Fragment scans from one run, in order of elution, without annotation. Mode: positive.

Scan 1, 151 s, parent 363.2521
247.086|100
265.009|32
99.063|30
148.889|20
344.850|18
345.968|6
302.931|4
233.047|4

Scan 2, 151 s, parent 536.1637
299.061|100
281.050|90
149.045|85
344.976|35
415.036|17
221.084|17
359.027|15
167.055|15
225.042|10
341.016|9
326.965|8
223.063|8
239.093|6
147.065|4

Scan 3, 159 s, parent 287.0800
176.986|100
269.235|15
117.092|11
224.970|7
229.033|4

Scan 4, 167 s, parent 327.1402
250.947|100
269.077|72
309.114|39
174.929|14
310.130|14
133.102|13
177.170|7
282.185|7
239.170|6
281.281|6
268.337|4
221.201|4

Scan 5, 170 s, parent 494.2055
449.108|100
476.221|28
431.268|26
338.290|26
485.805|22
477.416|15
450.080|13
436.469|9
413.220|7
462.189|7
458.954|6
363.162|5
362.447|4

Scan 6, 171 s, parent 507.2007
489.238|100
490.262|84
462.238|81
498.724|35
461.389|34
444.246|30
371.062|20
463.294|20
185.040|16
475.442|16
439.005|15
308.991|15
306.054|14
431.186|14
356.313|14
426.312|14
451.189|13
453.493|13
487.311|13
425.175|12
496.320|12
276.225|12
392.135|11
445.274|10
394.115|10
447.127|10
359.657|10
434.148|10
435.397|9
369.166|8
459.039|8
387.208|8
338.302|7
255.048|7
382.284|6
231.125|6

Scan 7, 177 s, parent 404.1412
386.073|100
341.223|63
359.250|41
387.332|40
360.240|21
323.220|17
306.223|14
263.156|12
325.146|11
327.217|10
372.254|10
231.276|9
369.285|9
395.302|9
213.969|9
296.072|8
122.948|7
167.966|7
253.198|7
258.084|7
257.158|7
344.167|6
179.215|6
132.105|5
260.094|5
354.128|5
290.170|5
293.985|5
272.185|5
244.209|5
376.934|5
292.291|5
291.150|4
183.109|4
282.122|4
311.111|4

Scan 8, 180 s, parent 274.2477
142.070|100
139.057|72
196.112|33
184.133|13
181.084|10
201.157|8
123.155|7
112.068|7

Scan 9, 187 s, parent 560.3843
543.373|100
291.031|33
292.038|25
515.296|22
542.221|17
497.374|9
552.029|8
425.104|5
479.332|5

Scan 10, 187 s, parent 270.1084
136.062|100
270.109|85
137.065|30
138.068|13

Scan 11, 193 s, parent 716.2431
699.516|100
268.020|90
698.554|38
697.835|28
680.333|24
517.353|17
323.021|14
653.562|13
671.548|13
617.552|11
473.757|10
547.188|9
612.332|9
567.425|9
641.321|9
670.401|9
448.098|8
618.306|8
681.376|7
694.532|7
471.423|7
651.361|7
708.002|6
684.473|6
687.271|6
663.858|6
191.194|6
682.458|5
407.353|5
626.387|5
499.314|5
479.406|5
575.528|5
294.187|5
315.263|5
327.294|5

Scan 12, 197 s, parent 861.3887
829.190|100
676.540|65
184.003|58
601.544|48
534.299|46
774.467|43
773.574|39
566.685|35
844.964|35
798.464|34
800.547|33
565.199|31
551.363|31
185.100|29
826.667|28
341.115|25
519.438|24
843.946|24
613.277|23
756.632|23
591.561|22
354.289|22
393.353|22
720.960|20
521.433|19
368.924|18
625.359|17
833.216|14
816.557|13
648.914|11

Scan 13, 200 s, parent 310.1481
293.198|100
292.228|76
275.194|24
223.135|19
266.089|12
195.077|9
250.076|9
213.108|7
209.989|7
301.270|6
176.014|6
265.232|5
264.171|5
242.085|5
206.027|5
233.109|4
198.097|4
278.293|4

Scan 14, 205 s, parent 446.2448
364.044|100
429.296|76
428.103|60
221.025|58
430.051|41
437.242|23
414.213|22
275.249|16
387.242|14
362.445|13
401.375|13
281.987|11
411.164|10
294.077|10
325.998|9
416.333|9
222.123|8
361.103|8
309.001|8
333.415|8
314.163|8
216.097|7
289.189|7
371.234|7
402.065|6
415.270|6
344.077|6
364.879|6
425.049|6
324.944|6
303.027|5
298.104|5
403.132|5
290.218|5
291.141|5
386.208|5

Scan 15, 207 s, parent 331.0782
252.937|100
313.157|48
255.029|36
271.142|27
176.944|14
286.235|9
299.112|8
290.322|8
238.225|6
295.163|6
227.066|5
285.283|5
239.131|4
156.997|4

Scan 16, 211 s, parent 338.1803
275.093|100
321.233|95
303.336|71
293.092|55
267.239|50
320.085|35
292.125|15
233.029|13
226.206|12
278.191|11
310.161|8
294.253|8
268.156|7
280.156|7
294.904|7
282.292|6
205.113|6
195.174|6
221.108|6
249.282|6
273.901|5
156.051|5
317.962|5
164.898|5
212.775|5
222.196|5
306.028|5
307.991|5
176.968|5
95.091|4
97.136|4

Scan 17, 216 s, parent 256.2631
238.189|100
239.158|50
220.220|24
224.078|20
179.180|14
197.120|13
158.127|11
88.112|10
143.079|10
228.220|9
185.958|7
109.097|6
211.205|6
163.168|6
177.207|6
145.007|5
161.096|5
200.184|5
221.204|5
127.170|5
199.165|4
164.087|4

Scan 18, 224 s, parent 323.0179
305.158|100
210.904|81
306.190|54
287.147|30
267.279|29
208.915|21
136.957|21
278.142|19
259.306|15
128.973|15
194.027|13
109.005|13
262.962|12
193.193|11
182.973|11
208.097|10
280.965|10
165.030|10
278.920|9
279.832|8
252.202|8
302.707|8
99.015|8
154.970|7
291.154|7
191.134|7
140.936|6
174.053|6
202.950|6
239.112|5
206.033|5
277.111|4
139.040|4

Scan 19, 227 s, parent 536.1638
281.050|100
299.061|97
149.044|67
415.035|46
344.975|25
359.027|14
221.084|13
167.055|13
223.064|11
341.015|11
239.093|5
326.963|5
147.065|4
225.043|4

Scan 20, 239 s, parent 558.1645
291.012|100
541.248|27
240.040|19
540.352|17
513.278|8
514.338|6
425.826|6
539.680|6
241.975|5
523.374|5

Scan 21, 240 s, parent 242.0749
224.048|100
225.019|25
223.054|11
197.036|11
207.006|9

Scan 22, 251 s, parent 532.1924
515.318|100
240.006|46
523.824|29
514.216|12
487.282|12
456.725|6
457.417|6
469.262|5
293.178|4
485.970|4

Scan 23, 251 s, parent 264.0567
264.057|100
246.148|4
246.045|2
222.977|1
246.183|1
164.004|1
123.041|1
93.010|1
202.034|1
177.110|1

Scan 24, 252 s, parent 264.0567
246.073|100
247.119|30
228.001|7
164.021|6
220.169|6
234.170|6
172.188|5
229.268|5
206.066|4

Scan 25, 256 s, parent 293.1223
275.126|100
193.178|91
136.995|45
276.288|28
202.123|21
258.216|15
233.109|14
243.243|12
221.993|11
265.153|11
247.212|11
159.170|7
249.179|6
257.152|6
217.218|5
229.171|5
206.102|5
223.080|5

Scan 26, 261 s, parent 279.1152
261.243|100
262.212|29
205.021|27
207.083|11
243.149|8
247.218|8
244.140|8
118.041|7
149.020|7
233.010|6
127.131|6
241.216|6
145.125|5
186.004|5
123.095|5
249.311|5
190.191|5
237.021|4

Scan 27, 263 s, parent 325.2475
290.151|100
308.156|65
307.166|31
272.163|23
273.131|17
291.150|10
255.138|8

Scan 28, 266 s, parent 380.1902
362.180|100
235.081|32
206.053|6
157.133|5

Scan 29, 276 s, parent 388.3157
330.209|100
370.200|53
371.121|46
221.159|45
343.115|38
325.189|23
350.232|14
303.121|13
352.212|12
356.282|11
353.193|8
343.991|8
307.158|6
227.124|5
344.996|4

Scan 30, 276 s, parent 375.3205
234.087|100
233.083|70
357.202|17
205.060|14
204.057|13
171.149|12
128.953|9
172.152|8
307.172|7
172.133|7
358.176|6

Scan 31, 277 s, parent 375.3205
172.054|100
357.181|96
294.181|80
312.120|50
212.076|18
330.306|16
234.083|14
358.130|12
217.151|8
172.846|8
339.146|7
307.113|6
290.058|6
321.221|6
233.107|5
234.985|5
199.153|5
291.076|4
347.177|4

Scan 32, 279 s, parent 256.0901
238.036|100
211.000|27
224.969|23
237.067|22
207.015|10
239.160|8
220.089|6
224.078|5
196.966|5

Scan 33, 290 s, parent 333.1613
315.220|100
221.099|81
290.276|27
316.218|26
288.182|17
269.821|14
233.224|12
137.126|12
301.117|11
204.121|10
273.217|9
173.194|8
258.159|8
291.315|7
305.289|7
276.916|7
297.191|7
254.925|6
287.114|6
257.308|6
197.168|5
238.184|5
125.020|5
207.098|4
178.197|4
250.101|4

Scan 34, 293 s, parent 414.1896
397.247|100
351.126|19
396.253|17
369.217|12
356.244|7

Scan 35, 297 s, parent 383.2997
325.218|100
365.180|12

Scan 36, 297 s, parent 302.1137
180.212|100
93.966|87
206.087|87
97.870|83
251.071|82
95.858|80
155.948|78

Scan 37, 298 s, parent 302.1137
284.292|100
285.188|99
257.130|88
230.101|52
267.121|49
221.190|41
257.991|32
239.232|31
241.062|22
245.068|18
215.030|18
224.177|17
229.203|16
217.157|15
121.077|14
256.180|14
192.094|13
240.253|12
197.996|11
170.111|10
242.225|10
211.161|9
201.193|9
204.108|7
227.254|7
181.132|7
188.208|5

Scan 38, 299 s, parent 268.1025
136.004|100
250.095|22
251.188|13
236.208|4

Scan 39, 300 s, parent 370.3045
325.180|100
352.204|45
353.281|27
307.060|23
361.783|13
284.962|9
335.114|9
338.208|6
328.199|6
310.192|6
327.127|5
289.331|5
241.064|5
328.898|4

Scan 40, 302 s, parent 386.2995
341.213|100
368.205|80
323.114|60
350.205|53
328.277|24
369.275|21
354.344|16
351.075|13
326.157|13
283.120|12
270.101|12
194.138|11
341.862|10
310.234|9
241.067|8
305.194|8
179.181|8
301.772|7
180.023|7
264.032|7
221.188|6
196.071|6
300.699|6
267.214|6
342.820|5
144.095|5
297.824|5
203.028|5

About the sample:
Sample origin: Mus musculus
MS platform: LTQ Orbitrap Velos
Treatment: mock (PBS)
Method: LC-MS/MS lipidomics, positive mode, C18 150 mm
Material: brain cortex
Strain: C57BL/6J
Extract: MPLEx chloroform/methanol, lipid phase
Time: 2 days
Data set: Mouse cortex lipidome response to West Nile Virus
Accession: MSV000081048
